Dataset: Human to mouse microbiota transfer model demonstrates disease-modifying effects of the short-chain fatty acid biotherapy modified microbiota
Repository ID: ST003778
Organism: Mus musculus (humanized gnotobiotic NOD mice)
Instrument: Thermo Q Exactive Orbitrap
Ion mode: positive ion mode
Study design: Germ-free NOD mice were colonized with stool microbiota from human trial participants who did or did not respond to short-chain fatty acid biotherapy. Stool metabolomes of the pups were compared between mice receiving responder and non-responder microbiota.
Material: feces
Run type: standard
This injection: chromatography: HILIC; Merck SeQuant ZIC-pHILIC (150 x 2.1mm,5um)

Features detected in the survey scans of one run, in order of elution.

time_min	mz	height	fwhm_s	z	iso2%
12.28	310.201	8.1e4	10	-	-
12.30	340.193	1.2e5	5	-	-
12.30	133.134	1.2e5	17	-	-
12.31	96.957	3.7e5	93	-	-
12.31	251.055	1.2e5	37	-	-
12.31	188.092	8.3e4	12	-	-
12.31	464.850	7.9e4	14	-	-
12.33	212.135	3.8e5	7	-	-
12.33	213.123	1.9e5	27	-	-
12.33	480.852	8.7e4	11	-	-
12.34	716.830	3.2e5	94	-	-
12.34	88.076	2.7e5	58	-	-
12.34	203.032	2.3e5	21	-	-
12.34	212.175	1.7e5	22	-	-
12.34	679.572	1.0e5	31	-	-
12.34	187.067	9.1e4	11	-	-
12.34	170.141	9.1e4	11	-	-
12.34	374.882	8.8e4	22	-	-
12.36	340.339	1.6e5	17	-	-
12.36	452.357	1.1e5	42	-	-
12.36	227.139	1.0e5	15	-	-
12.36	167.107	7.5e4	14	-	-
12.37	212.128	3.9e5	6	-	-
12.37	212.057	3.3e5	15	-	-
12.37	228.085	1.5e5	17	-	-
12.37	738.811	1.3e5	47	-	-
12.37	125.108	7.8e4	10	-	-
12.37	224.101	7.5e4	18	-	-
12.37	340.692	7.5e4	9	-	-
12.39	307.213	1.0e5	18	-	-
12.39	679.451	9.8e4	16	-	-
12.39	253.180	8.4e4	10	-	-
12.39	598.841	8.1e4	14	-	-
12.41	610.866	2.4e5	40	-	-
12.41	654.829	1.6e5	47	-	-
12.41	212.018	1.3e5	15	-	-
12.41	348.774	1.0e5	8	-	-
12.41	90.055	8.2e4	10	-	-
12.42	621.857	1.0e5	7	-	-
12.42	674.838	9.0e4	11	-	-
